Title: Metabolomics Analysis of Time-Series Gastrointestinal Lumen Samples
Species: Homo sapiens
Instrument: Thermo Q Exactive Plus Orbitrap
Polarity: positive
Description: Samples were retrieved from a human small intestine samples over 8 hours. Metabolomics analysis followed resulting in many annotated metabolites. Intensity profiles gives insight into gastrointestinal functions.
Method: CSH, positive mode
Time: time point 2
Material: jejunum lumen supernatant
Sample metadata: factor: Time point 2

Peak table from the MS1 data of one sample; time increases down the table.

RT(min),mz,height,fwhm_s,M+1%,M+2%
3.85,214.9577,1.6e5,4,-,-
3.85,128.9540,1.2e5,2,-,-
3.85,997.6992,8.5e4,4,49,-
3.85,198.9575,7.7e4,28,-,-
3.86,220.9350,2.6e5,66,-,-
3.86,214.0678,2.0e5,21,-,-
3.86,424.8981,1.9e5,32,-,-
3.86,626.3507,1.5e5,6,-,-
3.86,214.1163,1.4e5,5,-,-
3.86,304.8955,8.5e4,5,-,-
3.86,156.1390,8.5e4,2,-,-
3.86,275.2785,7.9e4,13,-,-
3.86,466.3815,7.7e4,14,-,-
3.87,228.1970,8.7e4,4,-,-
3.88,502.3464,2.6e5,2,27,-
3.88,547.4045,1.5e5,2,-,-
3.88,521.4410,9.6e4,11,-,-
3.89,1011.6200,1.6e5,2,43,-
3.89,589.4513,1.5e5,3,21,-
3.89,603.4670,1.2e5,2,-,-
3.89,1006.6646,1.2e5,2,-,-
3.89,572.3638,9.4e4,4,-,-
3.89,215.1510,9.0e4,15,-,-
3.90,506.4223,3.6e5,11,-,-
3.90,457.2729,1.6e5,9,-,-
3.90,431.2393,9.7e4,8,-,-
3.90,214.1234,8.3e4,5,-,-
3.91,831.5775,1.7e5,6,70,-
3.92,196.1598,1.7e5,11,-,-
3.92,214.0607,1.0e5,4,-,-
3.92,602.8620,7.8e4,7,-,-
3.92,186.1860,7.6e4,5,-,-
3.92,196.1214,9.7e4,6,-,-
3.93,214.1434,2.1e5,3,-,-
3.93,460.3649,1.5e5,2,-,-
3.93,157.9920,7.5e4,6,-,-
3.94,520.4380,2.4e5,11,-,-
3.94,466.8867,1.7e5,32,-,-
3.94,143.1547,1.1e5,3,-,-
3.94,142.1595,1.1e5,3,-,-
